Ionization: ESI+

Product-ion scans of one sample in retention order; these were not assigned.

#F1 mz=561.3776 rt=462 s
311.2905 | 100
559.3414 | 69
559.3972 | 22
133.0835 | 21
522.5113 | 20
559.8533 | 19
312.3021 | 14
359.2731 | 14
527.5138 | 14
113.0565 | 13
558.4060 | 13
262.1391 | 11
298.1685 | 11
328.2263 | 11
507.3084 | 11
428.2644 | 10
89.0577 | 10
254.1509 | 9
90.9685 | 9
325.0951 | 9
419.1917 | 9
487.3381 | 9
267.0613 | 8
409.1794 | 8
310.0850 | 8
313.3069 | 8
318.9740 | 8
559.5411 | 8

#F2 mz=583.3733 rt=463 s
583.3751 | 100
311.2955 | 8
579.8668 | 5
312.2897 | 4
133.0853 | 4
580.8591 | 3
581.4022 | 2
405.2437 | 2
259.0941 | 2
353.2120 | 2
581.4560 | 2
581.3618 | 2
177.1155 | 2
283.1864 | 2
227.2393 | 2
572.8791 | 2
174.0772 | 2
183.2044 | 2
243.1481 | 2
572.3817 | 2
547.3195 | 1
164.1043 | 1
221.1331 | 1
284.9720 | 1
524.3890 | 1
95.0844 | 1
117.0893 | 1
237.2174 | 1

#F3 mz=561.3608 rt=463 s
561.3617 | 100
311.2950 | 18
559.3433 | 12
89.0602 | 9
267.2674 | 6
415.2549 | 5
312.2926 | 5
558.4155 | 5
155.0944 | 4
558.3842 | 4
559.3884 | 4
391.0013 | 3
532.3407 | 3
275.1664 | 3
469.3070 | 3
444.2788 | 3
533.3716 | 3
80.9482 | 3
188.1007 | 3
257.0587 | 3
559.8207 | 3
249.1477 | 3
556.9579 | 3
177.1132 | 3
311.2470 | 3
338.8913 | 3
261.0216 | 2
559.5122 | 2

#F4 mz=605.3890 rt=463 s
605.3898 | 100
311.2833 | 12
602.4278 | 10
603.8833 | 5
603.4407 | 4
545.4218 | 3
302.1518 | 3
357.0560 | 3
560.7448 | 3
321.1210 | 3
113.0581 | 3
603.0516 | 3
166.0852 | 3
472.7831 | 3
602.8418 | 3
259.1417 | 3
312.3034 | 3
601.1715 | 3
149.1341 | 2
190.1638 | 2
202.9380 | 2
276.0909 | 2
309.3062 | 2
113.1259 | 2
159.0364 | 2
171.0977 | 2
309.2815 | 2
407.3326 | 2

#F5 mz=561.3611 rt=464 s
561.3623 | 100
311.2907 | 9
312.2984 | 6
559.8461 | 6
559.3460 | 5
558.4247 | 4
559.3995 | 3
89.0593 | 3
558.3682 | 3
277.1507 | 2
385.2293 | 2
550.8584 | 2
526.5059 | 2
125.1459 | 2
558.8553 | 2
133.0839 | 1
437.2421 | 1
528.9924 | 1
541.4071 | 1
150.0489 | 1
213.2136 | 1
333.0250 | 1
307.2635 | 1
373.3392 | 1
265.1060 | 1
520.2676 | 1
311.2232 | 1
311.2516 | 1

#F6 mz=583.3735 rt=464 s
583.3726 | 100
311.2937 | 19
581.3586 | 13
572.3828 | 5
581.2854 | 4
155.0986 | 4
312.3164 | 4
491.2015 | 4
568.3885 | 4
283.1812 | 4
268.9732 | 4
81.0707 | 4
199.1306 | 4
263.1315 | 4
384.9469 | 4
580.4291 | 3
105.0712 | 3
133.0923 | 3
162.0440 | 3
188.0790 | 3
312.2983 | 3
427.1439 | 3
580.8501 | 3
401.2066 | 3
517.3271 | 3
549.4423 | 3
82.9452 | 3
128.9529 | 3

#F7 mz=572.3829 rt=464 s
569.3994 | 100
311.2990 | 83
260.1072 | 40
197.0832 | 37
474.7552 | 35
570.4149 | 31
247.2096 | 30
255.0041 | 30
398.3174 | 30
559.3417 | 30
539.8468 | 29
569.4642 | 27
246.1450 | 24
308.8697 | 24
505.3063 | 24
371.2400 | 23
407.2042 | 23
416.3242 | 23
243.1166 | 22
312.2911 | 22
501.2608 | 22
569.8944 | 22
173.0809 | 20
570.3328 | 20
189.1214 | 19
513.3546 | 19

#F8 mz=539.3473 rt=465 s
539.3463 | 100
537.3342 | 12
311.2940 | 11
537.8324 | 9
177.1093 | 2
464.5426 | 2
261.1371 | 2
457.0511 | 2
528.8809 | 2
479.3364 | 1
312.2972 | 1
528.8433 | 1
89.0618 | 1
536.3224 | 1
159.1140 | 1
294.0781 | 1
137.1274 | 1
223.0957 | 1
258.1785 | 1
313.3168 | 1
442.4301 | 1
144.1051 | 1
298.2783 | 1
355.3142 | 1
443.3678 | 1
153.0889 | 1
183.2009 | 1
282.2951 | 1

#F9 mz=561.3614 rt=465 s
561.3599 | 100
558.4072 | 11
311.2990 | 11
149.1028 | 5
559.4105 | 5
558.8802 | 5
479.2178 | 4
312.3032 | 4
287.1595 | 4
154.1202 | 4
193.0780 | 3
472.3006 | 3
559.3563 | 3
165.1209 | 3
507.7890 | 3
145.1213 | 3
550.8707 | 3
284.2631 | 3
559.8484 | 3
507.2824 | 2
486.3967 | 2
85.0982 | 2
408.8648 | 2
419.2348 | 2
481.2715 | 2
559.2327 | 2
133.0846 | 2
242.2000 | 2

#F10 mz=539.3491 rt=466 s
539.3534 | 100
311.2939 | 13
537.3657 | 8
133.0888 | 4
313.2958 | 3
351.2259 | 3
536.8625 | 3
355.0332 | 3
536.9916 | 3
312.2996 | 2
478.8840 | 2
402.9264 | 2
131.0666 | 2
380.3204 | 2
191.1799 | 2
193.0802 | 2
249.2415 | 2
265.1034 | 2
381.3116 | 2
529.6870 | 2
197.0755 | 2
310.3275 | 2

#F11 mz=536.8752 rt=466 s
311.2935 | 100
177.1132 | 41
528.3769 | 40
528.9927 | 25
534.0138 | 25
107.0841 | 24
182.2014 | 23
533.6669 | 23
272.1454 | 22
167.0664 | 21
311.3451 | 21
357.8038 | 21
435.2571 | 20
534.3859 | 18
133.0870 | 17
297.2819 | 17
312.2839 | 17
501.3056 | 16
159.1024 | 15
423.3105 | 15
507.7795 | 15
218.9250 | 13
460.8039 | 13
535.2695 | 13
535.3277 | 13

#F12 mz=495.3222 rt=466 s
495.3225 | 100
312.3007 | 7
493.2987 | 7
89.0637 | 5
311.2984 | 5
133.0891 | 4
311.3405 | 4
313.9172 | 4
450.8452 | 4
313.2965 | 3
256.2693 | 3
453.3395 | 3
229.0726 | 3
493.3466 | 3
466.8250 | 3
441.2769 | 3
481.3921 | 3
97.1011 | 3
187.1078 | 3
215.0764 | 3
301.1380 | 3
251.1616 | 2
430.3436 | 2
121.0219 | 2
276.9347 | 2
414.9321 | 2
454.3362 | 2
312.6731 | 2

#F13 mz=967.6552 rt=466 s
967.6584 | 100
963.6256 | 12
964.6270 | 9
965.5938 | 4
683.3820 | 2
625.2413 | 2
963.7014 | 2
384.9261 | 2
517.3424 | 2
911.5647 | 2
938.5787 | 2
199.9588 | 2
411.3127 | 2
497.3588 | 2
519.2274 | 2
613.3884 | 2
876.5795 | 2
965.4913 | 2
790.0215 | 2
961.1085 | 2
312.3005 | 2
739.9659 | 2
947.6116 | 2
485.3759 | 1
943.3611 | 1
185.1192 | 1
477.2665 | 1
826.6141 | 1

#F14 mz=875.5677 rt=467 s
875.5732 | 100
872.5189 | 15
471.2900 | 11
619.4926 | 10
872.0219 | 10
237.0658 | 10
309.2821 | 9
872.9553 | 9
443.7522 | 8
873.5646 | 8
871.5304 | 7
860.4534 | 7
351.2131 | 6
501.7921 | 6
521.1934 | 6
539.3420 | 6
658.4054 | 6
308.9405 | 6
123.0770 | 6
453.3544 | 6
275.1246 | 5
715.5593 | 5
735.4589 | 5
369.2283 | 5
418.8496 | 5
731.5223 | 5
480.3074 | 5
542.3075 | 5

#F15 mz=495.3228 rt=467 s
495.3204 | 100
311.2961 | 6
493.3125 | 4
493.3504 | 3
493.8133 | 3
320.9250 | 2
133.0885 | 2
89.0585 | 2
314.3011 | 2
267.2674 | 2
147.1032 | 2
435.7807 | 2
196.0882 | 1
465.2666 | 1
247.2292 | 1
81.0703 | 1
477.3859 | 1
177.1096 | 1
332.9897 | 1
453.3314 | 1
387.2690 | 1
461.3013 | 1
492.8071 | 1
141.0904 | 1
219.1352 | 1
223.1531 | 1
470.8746 | 1
90.9763 | 1

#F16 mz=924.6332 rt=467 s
924.6310 | 100
920.6030 | 9
547.3072 | 4
746.4969 | 4
880.9117 | 4
921.5886 | 4
311.2990 | 3
533.3810 | 3
109.1025 | 3
650.0657 | 3
479.3007 | 3
696.9235 | 3
922.4772 | 3
101.0917 | 3
309.2750 | 3
598.4151 | 3
639.3589 | 3
763.9130 | 3
818.2862 | 2
912.0044 | 2
251.2375 | 2
272.1792 | 2
640.3265 | 2
832.4650 | 2
922.9622 | 2
199.1288 | 2
258.9082 | 2
396.8142 | 2

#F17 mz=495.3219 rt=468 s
495.3203 | 100
311.2919 | 11
493.3121 | 10
453.3226 | 8
493.2662 | 5
133.0820 | 5
125.0970 | 4
181.0015 | 4
309.2790 | 4
481.3828 | 4
493.8007 | 4
177.1095 | 4
269.1832 | 4
457.3486 | 4
256.8158 | 3
311.1997 | 3
252.0849 | 3
463.3243 | 3
464.8125 | 3
225.0918 | 3
193.0255 | 3
220.1403 | 3
203.1134 | 3
341.3161 | 3
468.7923 | 3
493.4436 | 3
136.1224 | 2

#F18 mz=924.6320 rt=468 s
924.6312 | 100
922.0333 | 9
921.6013 | 7
921.9911 | 5
923.0085 | 5
920.5827 | 4
639.3537 | 3
921.4817 | 2
921.8714 | 2
756.4189 | 2
819.3962 | 2
884.5092 | 2
163.1102 | 2
195.1093 | 2
920.6490 | 2
113.0686 | 2
816.2897 | 2
864.4697 | 2
203.1732 | 2
437.2749 | 2
758.3586 | 2
912.1973 | 2
471.0591 | 2
662.3433 | 2
682.2294 | 2
735.4749 | 2
304.1753 | 2
522.8878 | 2

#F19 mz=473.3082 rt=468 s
473.3079 | 100
312.2995 | 15
95.0843 | 15
205.1957 | 12
311.2963 | 11
471.0899 | 11
340.2379 | 10
212.9543 | 10
427.3531 | 10
453.0177 | 9
157.0029 | 9
167.1075 | 8
353.3258 | 8
177.0995 | 8
187.1508 | 8
457.2664 | 8
163.1491 | 7
181.1046 | 7
247.1634 | 7
196.1318 | 7
429.2783 | 7
137.1352 | 7
312.9445 | 7
313.3055 | 7
401.2212 | 7
199.1401 | 6
222.9205 | 6
275.0542 | 6

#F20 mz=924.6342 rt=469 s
924.6307 | 100
922.0203 | 6
920.5989 | 6
650.8019 | 3
810.0796 | 3
921.5827 | 3
311.2988 | 2
730.4811 | 2
191.1466 | 2
922.6525 | 2
744.4844 | 2
865.5652 | 2
762.5151 | 2
786.4825 | 2
505.3513 | 2
764.4783 | 2
768.4440 | 2
745.4196 | 2
785.9111 | 2
923.0099 | 2
488.3067 | 2
491.1777 | 2
508.7886 | 2
613.3395 | 2
821.7742 | 2
890.8206 | 2
639.3510 | 2
811.4908 | 2

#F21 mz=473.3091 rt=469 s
473.3076 | 100
311.2936 | 20
133.0851 | 13
313.3073 | 10
457.3751 | 9
428.4608 | 8
269.1519 | 8
370.7663 | 6
121.1042 | 6
471.3763 | 6
177.1095 | 6
255.0967 | 6
107.0493 | 5
135.1183 | 5
137.1242 | 5
191.0343 | 5
440.3937 | 5
164.1511 | 5
259.2043 | 5
280.2463 | 5
428.3559 | 5
440.4471 | 5
273.1549 | 4
458.9650 | 4

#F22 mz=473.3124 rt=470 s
473.3062 | 100
427.3830 | 13
218.0939 | 9
311.2940 | 9
470.3695 | 8
105.0687 | 7
175.0949 | 7
310.2755 | 7
418.3115 | 6
219.1353 | 6
405.0260 | 6
470.5038 | 6
131.0665 | 6
175.1458 | 6
235.0920 | 6
440.3676 | 6
471.3503 | 6
137.1325 | 5
160.9822 | 5
221.0892 | 5

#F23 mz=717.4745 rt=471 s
717.4792 | 100
714.4844 | 24
715.4940 | 16
713.5214 | 10
139.1163 | 9
713.4758 | 8
333.2728 | 7
659.4934 | 7
660.4748 | 7
697.5333 | 7
195.0922 | 6
678.9328 | 6
659.4645 | 6
283.2672 | 6
309.2866 | 6
645.3190 | 6
307.2592 | 5
408.2071 | 5
503.4021 | 5
700.9174 | 5
87.0393 | 5
676.0309 | 5
713.5731 | 5
715.5590 | 5
182.1105 | 5
592.3032 | 5
700.4013 | 5
701.3989 | 5

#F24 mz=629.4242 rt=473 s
629.4250 | 100
627.4070 | 7
627.4490 | 7
571.4179 | 6
625.9364 | 5
189.1154 | 5
311.2974 | 5
363.1590 | 5
429.2611 | 4
441.4772 | 4
455.3708 | 4
97.0994 | 4
561.2994 | 3
572.4333 | 3
626.3848 | 3
569.3891 | 3
229.1565 | 3
607.8665 | 3
84.0880 | 3
162.9915 | 3
485.2697 | 3
143.0314 | 3
349.3068 | 3
383.9802 | 3
137.1335 | 2
300.2070 | 2
312.1497 | 2
448.8275 | 2

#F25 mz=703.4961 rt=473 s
703.4965 | 100
703.3932 | 1
703.2774 | 1
702.4747 | 1

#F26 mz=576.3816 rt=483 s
573.4200 | 100
576.3887 | 85
133.0830 | 18
317.1744 | 14
574.4199 | 13
574.3693 | 11
276.2492 | 9
517.3637 | 8
158.9646 | 8
221.1362 | 8
354.0740 | 8
416.3211 | 7
439.2544 | 7
455.3357 | 7
566.3925 | 7
481.3470 | 7
439.3404 | 7
391.1051 | 6
423.0349 | 6
526.3008 | 6
120.9631 | 6
177.1124 | 6
474.6551 | 6
572.4403 | 6
573.5721 | 6
265.1305 | 6
311.2975 | 6
335.2802 | 5

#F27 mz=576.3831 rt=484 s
576.3858 | 100
573.4232 | 33
309.1769 | 9
555.4302 | 9
573.3826 | 8
155.1043 | 7
521.4100 | 7
304.1494 | 7
573.7271 | 6
133.0876 | 6
185.0326 | 6
307.1547 | 6
297.3105 | 5
311.3026 | 5
454.9393 | 5
111.1158 | 5
496.9633 | 5
572.4237 | 5
296.2905 | 5
529.3103 | 5
533.3934 | 5
499.4009 | 4
537.8971 | 4
573.9036 | 4
574.4216 | 4

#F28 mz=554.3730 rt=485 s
554.3678 | 100
538.1493 | 17
552.3964 | 10
552.4258 | 9
477.1811 | 8
552.3481 | 8
482.3454 | 8
551.6592 | 7
521.4308 | 7
515.2372 | 6
283.1540 | 6
525.2958 | 6
321.1631 | 6
516.3686 | 6
551.3480 | 6
423.3042 | 5
284.8140 | 5
312.2896 | 5
442.3315 | 5
543.3728 | 5
207.0096 | 5
254.1384 | 5
551.3983 | 5
379.1123 | 5

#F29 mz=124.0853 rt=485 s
124.0871 | 100
116.9685 | 8
107.0607 | 7
107.0871 | 5

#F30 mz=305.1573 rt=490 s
305.1585 | 100
93.0704 | 10
167.9821 | 7
303.1349 | 6
171.0404 | 5
163.9065 | 5
223.1608 | 5

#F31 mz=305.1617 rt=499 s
305.1596 | 100
221.1196 | 7
122.1039 | 4
165.9232 | 4
261.2807 | 4
160.9109 | 3
167.9945 | 3
181.9156 | 3

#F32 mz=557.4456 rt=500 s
101.0734 | 100
391.0209 | 95
162.9055 | 92
195.0712 | 92
183.0024 | 81
555.3794 | 81
290.8288 | 76
89.0593 | 70
265.1084 | 62
467.2383 | 62
474.7568 | 59
554.0558 | 59
311.2889 | 54
440.3017 | 54
480.0639 | 49
309.2820 | 46
369.2164 | 46
378.8042 | 43

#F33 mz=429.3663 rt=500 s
427.3541 | 100
411.3629 | 70
121.0610 | 65
121.0973 | 63
145.1005 | 63
217.1944 | 63
341.3169 | 63
213.0112 | 61
289.1955 | 54
412.3615 | 54
299.2364 | 50
381.8274 | 50
184.8895 | 43
205.0580 | 43
155.0196 | 41
231.1752 | 41
143.0111 | 39
189.1218 | 39
147.1127 | 37
288.9398 | 35

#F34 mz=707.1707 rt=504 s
707.1722 | 100
262.2280 | 5
366.3002 | 5
146.1121 | 5
351.2087 | 4
341.0424 | 4
151.1459 | 4
370.8015 | 4
373.1039 | 4
403.3543 | 4
371.0973 | 4
385.2812 | 4
705.5054 | 4
356.8459 | 4
372.1048 | 4
357.0620 | 3
661.1109 | 3
382.7727 | 3
431.0924 | 3
468.4026 | 3
670.2377 | 3
329.1825 | 3
430.0663 | 3
167.0557 | 3
205.0769 | 3
250.2463 | 3
284.9887 | 3
297.0835 | 3

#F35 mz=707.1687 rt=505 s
707.1695 | 100
301.0719 | 7
228.0400 | 7
373.0856 | 6
184.8929 | 6
309.2836 | 5
344.0148 | 5
174.0834 | 5
339.3355 | 5
362.7958 | 5
245.2522 | 5
90.9661 | 4
361.0268 | 4
194.9956 | 4
384.7638 | 4
432.0937 | 4
357.0674 | 4
177.1159 | 3
653.1526 | 3
446.1685 | 3
478.6931 | 3
510.6981 | 3
576.3460 | 3
184.9843 | 3
341.0208 | 3
418.3112 | 3
691.5031 | 3
282.9820 | 3

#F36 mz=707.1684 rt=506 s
707.1720 | 100
371.0987 | 7
355.0742 | 6
705.4672 | 6
372.0937 | 5
298.0952 | 5
263.1262 | 5
241.0919 | 5
339.3254 | 5
570.9896 | 5
286.1477 | 4
301.0171 | 4
190.8999 | 4
594.4861 | 4
359.0088 | 4
174.0331 | 4
224.0642 | 4
370.7761 | 4
447.1509 | 4
703.4535 | 4
273.0807 | 3
287.1060 | 3
346.9737 | 3
356.8655 | 3
364.2116 | 3
553.2703 | 3
178.9034 | 3
567.4023 | 3

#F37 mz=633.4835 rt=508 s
631.4440 | 100
233.1505 | 76
295.1738 | 62
183.2090 | 50
471.1146 | 49
128.9513 | 46
271.1426 | 46
190.9011 | 43
534.3860 | 37
269.1237 | 35
353.1869 | 35
351.9415 | 34
221.1171 | 32
422.8293 | 32
297.1232 | 31
310.2799 | 31
348.1867 | 31
239.0307 | 29
629.8933 | 29
217.0585 | 28
295.1169 | 28
425.7296 | 26
626.5884 | 26
323.1550 | 25
381.1940 | 25
547.3808 | 25
186.9931 | 24
240.0999 | 24

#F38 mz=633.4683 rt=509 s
633.4724 | 100
630.3859 | 11
439.9999 | 10
542.5984 | 9
219.0144 | 9
173.0814 | 7
465.0130 | 7
115.1135 | 7
401.7638 | 7
464.2320 | 7
522.6611 | 7
543.1105 | 7
302.9495 | 7
393.2052 | 7
450.9698 | 6
468.1936 | 6
117.0906 | 6
346.0894 | 6
627.0172 | 6
190.8999 | 5
376.2214 | 5
423.0681 | 5
419.3500 | 5
547.3622 | 5

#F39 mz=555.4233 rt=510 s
555.4210 | 100
553.2767 | 17
384.7385 | 16
190.9014 | 11
143.1085 | 10
370.7901 | 9
543.4221 | 9
391.2465 | 8
139.0364 | 8
179.0727 | 8
119.0837 | 8
301.7998 | 7
552.3681 | 7
366.8365 | 7
550.9077 | 7
442.2374 | 7
284.8086 | 7
148.0872 | 6
357.1981 | 6
404.7861 | 6
207.0696 | 6
217.0852 | 6
219.0491 | 6
317.3215 | 6
552.4701 | 6
552.9604 | 6
210.9104 | 6
302.8300 | 6

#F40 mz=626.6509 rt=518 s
623.0351 | 100
624.0397 | 57
190.9004 | 35
625.0362 | 12
541.0100 | 11
201.9770 | 10
245.9410 | 8
208.9735 | 7
559.0238 | 7
413.9758 | 7
311.9397 | 7
318.9443 | 7
329.9956 | 6
302.8424 | 6
268.9218 | 6
284.7923 | 6
222.9586 | 5
478.9710 | 5
567.3093 | 5
624.4620 | 5
297.1153 | 5
477.9861 | 5
540.0404 | 5
542.0215 | 5
125.0823 | 5
468.6748 | 5
249.9205 | 4
309.9416 | 4

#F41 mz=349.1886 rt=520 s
349.1841 | 100
286.0583 | 9
331.0303 | 9
180.1027 | 9
283.8458 | 9
269.1764 | 7
310.1059 | 6
347.2163 | 6
291.1534 | 5

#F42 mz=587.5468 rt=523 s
587.5514 | 100
584.4042 | 11
192.9060 | 8
191.9013 | 7
501.9886 | 7
114.0900 | 6
532.2914 | 6
571.5353 | 6
586.0013 | 6
423.7362 | 6
190.1637 | 6
281.1002 | 6
418.9943 | 6
234.1797 | 5
250.8614 | 5
418.7808 | 5
529.4203 | 5
585.8612 | 5
248.8641 | 5
494.1437 | 5
585.2560 | 5
329.1517 | 5
424.7899 | 5
190.9036 | 4
206.8870 | 4
417.7700 | 4
585.4794 | 4
173.0589 | 4

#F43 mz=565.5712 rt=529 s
565.5709 | 100
310.3103 | 74
282.2797 | 64
299.3058 | 25
283.2797 | 16
311.3206 | 14
327.3399 | 14
281.2966 | 13
309.3281 | 9
259.0878 | 5
328.3421 | 5
181.1014 | 4
311.2856 | 4
202.9619 | 3
217.1104 | 3
399.0547 | 3
548.5526 | 3
263.8462 | 3
273.8371 | 3
539.6221 | 3
300.2971 | 3
302.2079 | 3
281.2242 | 2
563.3609 | 2

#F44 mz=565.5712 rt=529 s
282.2772 | 100
565.5676 | 74
310.3102 | 70
299.3069 | 28
327.3377 | 20
283.2808 | 19
281.2925 | 19
311.3166 | 9
309.3239 | 8
328.3466 | 8
439.3616 | 5
166.1233 | 4
350.8029 | 3
257.0982 | 3
313.3173 | 3
198.8762 | 3

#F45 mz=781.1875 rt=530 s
781.1887 | 100
371.1040 | 8
282.8271 | 6
374.0959 | 5
392.0925 | 5
731.1642 | 5
309.2859 | 5
357.0666 | 5
429.0902 | 5
223.0654 | 4
285.0117 | 4
461.3411 | 4
605.5670 | 4
190.8997 | 3
283.1071 | 3
363.2089 | 3
371.0688 | 3
446.1324 | 3
469.3251 | 3
586.1031 | 3
149.0480 | 3
227.0387 | 3
267.0054 | 3
297.0959 | 3
299.0719 | 3
300.0500 | 3
355.0776 | 3
450.8979 | 3

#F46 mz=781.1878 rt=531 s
781.1846 | 100
355.0731 | 13
778.5654 | 8
207.0424 | 8
281.0468 | 7
373.0928 | 7
670.9219 | 6
430.0819 | 6
190.8992 | 5
447.2286 | 5
503.1057 | 5
622.7858 | 5
209.0101 | 5
267.0055 | 5
357.0691 | 5
616.9200 | 5
272.1073 | 5
285.0081 | 5
99.0805 | 5
190.0822 | 5
192.0727 | 5
225.0388 | 5
371.0973 | 5
431.0699 | 5
622.0292 | 5
697.0972 | 5
779.0458 | 5
208.9129 | 4

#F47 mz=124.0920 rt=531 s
107.0596 | 100

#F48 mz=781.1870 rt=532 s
781.1840 | 100
356.0536 | 7
371.1007 | 6
223.0625 | 5
777.5482 | 5
190.9025 | 4
224.0613 | 4
355.0619 | 4
215.1459 | 4
532.8519 | 4
613.3314 | 4
621.0604 | 4
355.0909 | 4
207.1174 | 4
318.1075 | 4
441.2937 | 4
89.0546 | 4
252.9730 | 4
299.0524 | 4
178.9084 | 4
445.1234 | 4
568.6887 | 4
777.2658 | 4
297.0854 | 3
503.0797 | 3
333.1959 | 3
373.0511 | 3
237.1117 | 3

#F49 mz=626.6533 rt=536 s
623.0261 | 100
190.9039 | 42
624.0300 | 27
541.0093 | 19
191.9005 | 9
625.0373 | 9
373.9650 | 9
481.0027 | 9
623.3483 | 8
265.9605 | 7
394.9851 | 7
167.1057 | 7
284.9362 | 7
476.9829 | 7
212.9074 | 6
622.0345 | 6
180.9243 | 6
204.9761 | 6
209.9062 | 6
456.9869 | 6
267.9435 | 5
539.0256 | 5
153.0630 | 5
458.9030 | 5
531.4628 | 5
80.9490 | 5
207.0203 | 5
243.9406 | 5

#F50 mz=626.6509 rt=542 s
623.0339 | 100
190.9013 | 37
624.0258 | 32
559.0136 | 24
191.9001 | 22
541.0070 | 21
208.9160 | 15
542.0065 | 15
308.8364 | 14
246.9264 | 12
124.0826 | 10
243.9460 | 9
416.9799 | 9
248.9180 | 8
563.0535 | 8
179.0667 | 8
247.9328 | 8
246.9713 | 7
293.0455 | 7
455.9904 | 7
603.9279 | 7
475.9550 | 7
623.4840 | 7
245.9105 | 6
284.8123 | 6
288.9959 | 6
278.1787 | 6
324.9621 | 6

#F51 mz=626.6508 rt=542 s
623.0338 | 100
190.9007 | 46
624.0333 | 23
208.9131 | 14
478.9908 | 9
290.8306 | 8
309.9382 | 7
624.0948 | 7
245.9370 | 7
225.9359 | 6
477.9872 | 6
331.9510 | 6
540.0067 | 6
269.9365 | 6
393.9657 | 5
173.0759 | 5
191.9044 | 5
188.9135 | 5
308.9616 | 5
467.2141 | 5
542.0121 | 5
272.9426 | 5
479.9973 | 5
351.9450 | 4
622.0258 | 4
99.9947 | 4
248.9147 | 4
260.8388 | 4
